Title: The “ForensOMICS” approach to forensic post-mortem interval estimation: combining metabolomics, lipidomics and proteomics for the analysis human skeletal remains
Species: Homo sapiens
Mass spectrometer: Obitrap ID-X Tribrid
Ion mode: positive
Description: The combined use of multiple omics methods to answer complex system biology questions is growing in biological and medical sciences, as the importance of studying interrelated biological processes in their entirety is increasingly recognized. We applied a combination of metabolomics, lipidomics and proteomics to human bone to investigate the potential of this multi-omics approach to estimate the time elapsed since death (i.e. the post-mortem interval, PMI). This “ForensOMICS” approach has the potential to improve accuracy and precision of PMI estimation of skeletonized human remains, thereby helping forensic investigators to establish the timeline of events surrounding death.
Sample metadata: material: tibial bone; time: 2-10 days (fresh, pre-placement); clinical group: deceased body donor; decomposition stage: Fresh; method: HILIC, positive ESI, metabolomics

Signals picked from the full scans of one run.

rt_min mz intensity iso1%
2.41 200.2368 5.6e5 12
2.42 685.8023 7.5e5 117
2.42 724.4969 5.5e5 134
2.42 230.2473 4.7e5 17
2.43 700.4777 5.2e5 115
2.43 739.1722 4.6e5 101
2.46 715.1530 4.8e5 108
2.49 130.1586 8.5e5 -
2.50 296.1696 5.2e5 15
2.62 144.9817 7.9e5 -
2.62 334.2369 5.9e5 17
2.62 325.2266 5.0e5 -
2.62 146.9799 3.7e5 -
2.62 219.1738 3.5e5 -
2.62 245.1125 3.2e5 -
2.62 335.1706 3.1e5 -
2.62 385.3787 7.9e5 24
2.63 133.0854 8.8e5 11
2.63 357.3471 4.3e5 25
2.64 195.1222 2.3e7 8
2.64 388.2539 7.9e6 16
2.64 239.1483 7.7e6 10
2.64 432.2796 7.2e6 22
2.64 476.3056 6.6e6 23
2.64 344.2274 5.9e6 15
2.64 520.3315 5.0e6 28
2.64 283.1744 4.4e6 11
2.64 217.1041 4.0e6 8
2.64 564.3574 3.6e6 28
2.64 608.3838 2.7e6 27
2.64 327.2006 2.7e6 15
2.64 300.2009 2.5e6 13
2.64 652.4099 1.9e6 28
2.64 696.4360 1.1e6 33
2.64 371.2274 1.1e6 16
2.64 240.1799 9.0e5 -
2.64 177.1116 8.6e5 -
2.64 349.1829 8.2e5 -
2.64 261.1301 7.0e5 -
2.64 305.1563 6.8e5 -
2.64 393.2095 6.1e5 12
2.64 329.3155 5.7e5 19
2.64 415.2534 5.3e5 -
2.64 437.2351 4.6e5 -
2.64 160.1692 4.4e5 -
2.64 256.1747 4.4e5 -
2.64 173.4580 3.4e5 -
2.64 284.2060 3.3e5 -
2.64 243.1333 3.1e5 -
2.64 306.2419 3.1e5 -
2.66 494.8109 3.6e5 -
2.67 740.4623 5.5e5 39
2.67 401.2616 5.2e5 49
2.67 784.4881 3.4e5 36
2.67 379.2487 3.2e5 31
2.68 130.1587 2.7e6 8
2.68 445.2876 8.3e5 47
2.68 423.2748 7.6e5 36
2.69 467.3004 7.0e5 45
2.69 301.2843 3.2e5 16
2.71 173.0780 1.7e6 7
2.71 151.0961 1.4e6 7
2.72 489.3136 6.3e5 47
2.72 188.2004 6.1e5 12
2.73 511.3264 8.1e5 50
2.74 533.3394 1.0e6 59
2.74 555.3523 1.0e6 61
2.77 599.3785 1.6e6 67
2.77 577.3654 1.4e6 54
2.78 621.3914 1.7e6 67
2.79 245.0696 8.1e5 9
2.79 643.4045 2.2e6 62
2.80 665.4177 1.7e6 65
2.83 121.0392 3.5e6 7
2.83 139.0497 2.0e6 8
2.83 478.9740 1.1e6 71
2.83 464.2985 6.6e5 64
2.83 206.1380 4.7e5 13
2.84 709.4437 1.6e6 68
2.84 687.4306 1.6e6 74
2.84 493.6494 1.2e6 12
2.87 731.4569 1.5e6 67
2.87 508.3244 1.4e6 75
2.87 753.4697 1.3e6 82
2.87 775.4829 1.1e6 89
2.87 493.9839 8.6e5 51
2.88 522.9998 1.4e6 85
2.88 537.6752 1.2e6 73
2.88 797.4958 7.8e5 78
2.91 552.3506 8.9e5 95
2.91 813.6819 8.3e5 50
2.91 811.6667 4.1e5 68
2.92 253.0788 7.3e5 10
2.92 819.5089 6.5e5 88
2.92 231.0969 4.9e5 8
2.92 785.6510 3.1e5 39
2.93 567.0257 1.2e6 71
2.93 581.7012 9.2e5 83
2.93 841.5217 5.4e5 89
2.93 863.5346 4.8e5 90
2.93 705.5889 3.1e5 52
2.94 596.7111 5.6e5 -
2.94 300.2889 4.8e5 21
2.94 124.0389 3.8e5 -
2.97 130.1586 2.6e6 9
2.98 596.3766 7.9e5 18
2.98 611.0519 6.6e5 99
2.98 625.7273 5.6e5 86
2.98 885.5477 4.4e5 73
2.98 907.5611 3.6e5 75
2.98 597.0453 3.4e5 -
2.99 640.4027 4.2e5 82
2.99 267.1308 3.9e5 12
3.05 127.0861 6.3e5 5
3.06 145.0966 5.2e6 6
3.06 703.5728 3.7e6 47
3.06 103.0862 5.8e5 -
3.06 173.4613 3.3e5 -
3.08 173.4584 3.1e5 -
3.09 701.5573 3.8e5 42
3.11 211.1071 8.3e5 14
3.11 126.0545 6.1e5 -
3.11 578.3365 4.1e5 27
3.11 300.1545 3.3e5 -
3.12 490.2849 9.7e5 28
3.12 534.3106 8.3e5 22
3.12 243.1332 7.2e5 8
3.16 159.0760 7.0e5 7
3.16 446.2590 1.1e6 20
3.20 402.2330 8.4e5 17
3.24 358.2067 6.3e5 14
3.26 126.0546 7.1e5 -
3.28 236.0999 2.0e6 9
3.28 197.0915 7.0e5 7
3.28 214.1180 5.2e5 9
3.28 169.0967 4.2e5 -
3.28 229.1540 3.3e5 14
3.31 178.1334 3.5e6 10
3.31 144.9817 3.3e5 -
3.31 319.1355 3.2e5 13
3.33 126.0546 5.5e5 -
3.33 275.1095 4.0e5 9
3.39 188.1277 2.1e6 9
3.39 231.0834 3.3e5 -
3.47 126.0546 5.1e5 -
3.48 265.1176 3.8e5 14
3.49 139.0498 1.4e6 8
3.51 283.2121 4.4e5 14
3.59 116.1066 2.2e7 0
3.60 117.1099 1.4e6 4
3.60 734.0187 3.4e5 -
3.60 813.5712 3.2e5 -
3.76 174.1232 2.2e6 8
3.77 126.0546 6.2e5 -
3.87 527.9033 3.1e5 -
3.88 142.1222 3.5e5 11
3.95 222.0844 3.2e5 -
3.98 159.0761 5.4e5 5
4.03 524.3702 8.8e5 28
4.06 102.1023 4.7e6 6
4.07 130.0859 4.7e6 5
4.10 101.0594 4.0e5 7
4.12 160.1077 4.3e7 6
4.12 130.0860 1.3e6 -
4.12 579.4250 5.1e5 -
4.12 557.4119 4.5e5 -
4.12 645.9660 4.4e5 -
4.12 161.1046 4.3e5 -
4.12 813.5712 3.7e5 42
4.21 140.0815 4.2e5 7
4.24 571.9294 5.0e5 -
4.24 527.4016 4.8e5 -
4.24 201.1229 3.7e5 -
4.25 593.4409 7.9e5 -
4.25 704.0078 6.4e5 -
4.25 549.4148 6.1e5 -
4.25 579.9267 3.6e5 10
4.25 196.0687 3.2e5 13
4.37 496.3390 5.5e5 -
4.41 459.0847 3.4e5 17
4.45 296.0429 6.5e5 10
4.45 418.0584 5.0e5 15
4.45 238.0428 4.7e5 9
4.47 494.8111 3.8e5 -
4.48 126.0546 5.4e5 -
4.60 130.1586 1.3e6 -
4.60 637.4669 9.1e5 -
4.60 593.9425 5.4e5 -
4.60 689.4904 4.3e5 -
4.60 535.3991 3.3e5 -
4.60 660.4833 3.3e5 -
4.69 127.0974 5.9e5 -
4.78 130.1586 1.2e6 -
4.79 725.5194 7.8e5 -
4.79 549.9165 3.8e5 -
4.79 623.9530 3.7e5 -
4.79 112.0866 3.5e5 -
4.80 770.0470 4.5e5 -
4.80 667.9792 3.5e5 -
4.80 682.4961 3.3e5 -
4.80 734.0184 3.3e5 14
4.80 557.9136 3.1e5 -
4.84 128.0814 5.2e5 -
4.85 136.0614 2.5e6 -
4.88 329.1812 4.4e5 18
4.90 128.0815 2.7e6 6
4.93 158.1536 4.4e5 11
5.11 492.2446 5.8e5 24
5.13 295.0656 4.6e5 13
5.14 137.0454 1.6e7 0
5.14 159.0274 2.3e6 5
5.15 138.0487 9.1e5 5
5.20 227.1246 6.3e5 10
5.22 114.0658 1.8e7 0
5.22 115.0691 8.5e5 6
5.22 136.0478 5.3e5 -
5.22 126.0546 4.9e5 -
5.27 160.1328 6.1e5 9
5.41 105.1100 5.2e5 -
5.49 104.1066 5.7e7 6
5.49 791.5586 4.3e5 -
5.51 126.0545 5.4e5 -
5.52 105.1105 2.1e6 -
5.53 615.9555 7.2e5 -
5.53 104.1091 6.8e5 -
5.53 667.4777 5.2e5 -
5.53 520.3317 3.5e5 -
5.54 791.5582 4.0e5 -
5.54 601.9399 3.4e5 -
5.54 712.0053 3.2e5 -
5.62 104.1066 3.8e6 9
5.68 792.0598 3.9e5 -
5.79 659.9818 7.6e5 -
5.79 623.4511 5.6e5 -
5.79 733.5167 3.7e5 43
5.79 704.5092 3.2e5 -
5.81 130.1586 1.3e6 10
5.81 146.0808 6.1e5 5
5.82 703.5060 9.6e5 -
5.82 681.9946 7.4e5 -
5.82 202.1796 4.4e5 -
5.82 660.4832 3.3e5 -
5.87 726.0209 7.6e5 -
5.87 711.5034 5.2e5 37
5.87 689.9919 4.2e5 -
5.87 104.1066 4.1e5 -
5.87 638.4700 3.6e5 -
5.87 813.5712 3.2e5 -
6.15 131.1003 4.0e5 10
6.17 130.0971 9.8e6 0
6.17 112.0865 1.7e6 4
6.31 217.1289 4.5e5 9
6.40 126.0546 3.7e5 -
6.53 130.1586 1.4e6 -
6.53 687.4306 3.5e5 27
6.54 493.2285 6.6e5 22
6.54 432.2797 5.4e5 -
6.54 476.3057 4.6e5 -
6.56 126.0545 3.9e5 -
6.65 146.1171 8.8e5 9
6.66 145.0967 5.1e5 5
6.66 126.0546 4.0e5 -
6.66 238.0792 3.9e5 16
6.66 216.0973 3.1e5 -
6.79 137.0705 5.8e5 9
6.80 549.2655 3.4e5 28
6.83 493.2286 1.9e6 26
6.88 489.8056 3.5e5 11
6.89 494.8108 1.8e6 17
6.89 471.7948 1.1e6 12
6.89 492.8156 3.6e5 18
6.89 512.8211 3.3e5 21
6.90 453.7844 3.4e5 -
7.03 197.1392 5.1e5 11
7.16 303.8830 4.7e5 -
7.27 141.9582 3.5e5 -
7.28 130.1586 6.3e5 -
7.31 137.0705 8.3e5 6
7.31 130.1587 6.5e5 -
7.32 118.0971 7.7e5 4
7.34 116.0815 7.2e5 5
7.35 550.2496 5.3e5 27
7.42 154.0972 2.1e6 7
7.42 130.1587 5.6e5 -
7.50 146.0920 6.1e5 6
7.50 159.1236 3.6e5 -
7.59 713.3127 3.7e5 36
7.71 130.1586 5.3e5 -
7.71 384.1876 4.5e5 14
7.71 313.1499 3.8e5 -
7.73 550.2496 1.2e6 27
7.85 130.1587 4.7e5 -
7.90 230.1858 3.9e6 12
7.90 130.1587 4.0e5 -
7.95 150.1121 5.1e5 7
7.95 338.0495 4.7e5 -
7.95 713.0652 4.3e5 15
7.95 285.0463 4.1e5 -
7.95 340.0468 3.7e5 -
7.95 711.0683 3.6e5 16
7.97 159.1237 5.6e5 6
8.08 132.1016 8.6e5 8
8.09 145.1080 1.2e6 -
8.10 141.9582 3.2e5 -
8.14 145.1080 4.4e6 5
8.14 166.0859 1.1e6 9
8.14 290.8466 7.4e5 4
8.14 120.0804 6.7e5 9
8.14 206.8854 5.4e5 -
8.14 128.0815 5.2e5 7
8.14 122.9242 4.5e5 -
8.14 241.9974 3.9e5 12
8.16 126.0546 3.2e5 -
8.18 130.1587 3.6e5 -
8.26 130.1587 4.2e5 -
8.38 144.1015 1.4e6 7
8.38 132.1015 4.4e5 7
8.38 130.1586 3.9e5 -
8.39 681.4927 3.5e5 58
8.39 703.5063 3.3e5 71
8.40 118.0859 1.5e7 -
8.44 118.0859 3.1e7 0
8.44 119.0892 1.6e6 2
8.46 130.1586 3.4e5 -
8.64 229.1541 9.0e5 11
8.64 130.1587 3.5e5 -
8.65 162.1121 1.1e7 8
8.74 167.0811 3.9e5 10
8.75 118.0859 4.9e5 -
8.79 118.0859 4.3e5 -
8.79 130.1587 3.6e5 -
8.92 118.0859 3.0e5 -
8.95 216.1450 3.1e5 9
8.96 226.9510 8.5e6 4
8.96 362.9259 2.3e6 5
8.96 158.9637 2.0e6 3
8.96 940.8174 4.5e5 14
8.97 430.9132 3.2e6 6
8.97 498.9005 2.1e6 8
8.97 566.8874 2.0e6 9
8.97 634.8748 1.6e6 10
8.97 702.8620 1.4e6 11
8.97 770.8494 1.3e6 14
8.97 838.8362 1.3e6 12
8.97 906.8236 1.0e6 19
8.97 974.8111 9.5e5 16
8.97 872.8299 4.6e5 14
8.97 294.9382 4.2e5 6
8.97 804.8428 3.8e5 13
9.04 118.0859 4.7e5 7
9.14 202.1294 7.2e5 6
9.16 116.0703 1.6e6 5
9.17 118.0859 4.2e5 -
9.21 118.0859 3.3e5 -
9.24 118.0859 4.0e5 -
9.41 118.0859 3.1e5 -
9.45 169.9854 3.4e5 -
9.54 226.9510 7.3e5 4
9.69 126.0546 3.5e5 -
9.71 118.0859 3.4e5 -
9.74 126.0546 3.8e5 -
9.77 189.1229 4.0e5 9
9.79 176.0402 3.3e5 6
9.80 132.0764 5.1e6 4
9.89 126.0546 4.0e5 -
9.93 130.1587 3.1e5 -
9.95 126.0546 3.6e5 -
10.12 126.0546 4.8e5 -
10.12 130.1587 3.4e5 -
10.21 130.1587 3.1e5 -
10.30 126.0547 4.4e5 -
10.33 130.1587 3.0e5 -
10.39 287.2435 6.3e5 15
10.42 126.0546 4.5e5 8
10.61 126.0547 4.5e5 -
10.67 126.0546 5.0e5 -
10.81 126.0546 6.1e5 -
10.83 188.1753 9.1e5 10
11.69 125.9859 3.1e5 -
12.21 125.9859 3.4e5 -
12.45 125.9859 3.9e5 -
12.74 125.9859 3.7e5 -
12.88 125.9859 4.1e5 -
12.88 124.0866 3.3e5 -
12.98 151.0349 5.5e5 4
12.98 125.9859 5.1e5 -
12.98 128.0189 3.5e5 5
12.98 110.0084 3.0e5 11
13.17 125.9859 4.0e5 -
13.20 125.9859 4.0e5 -
13.56 124.0866 6.2e5 -
13.71 282.9043 3.1e5 -
13.73 125.9859 4.5e6 -
13.73 214.9170 4.3e5 4
13.74 167.0124 1.0e6 5
13.75 255.9434 5.7e5 -
13.76 143.9964 1.5e6 3
13.77 232.9276 5.1e5 -
13.85 141.9582 4.2e5 -
14.00 141.9582 3.3e5 -
14.15 143.9964 7.8e5 -
14.16 124.0866 3.7e5 -
14.29 124.0866 5.2e5 -
14.30 141.9582 4.5e5 -
14.46 124.0866 5.3e5 6
14.64 141.9582 5.6e5 -
14.65 124.0866 4.8e5 -
14.80 124.0866 3.5e5 -
14.90 124.0866 4.9e5 8
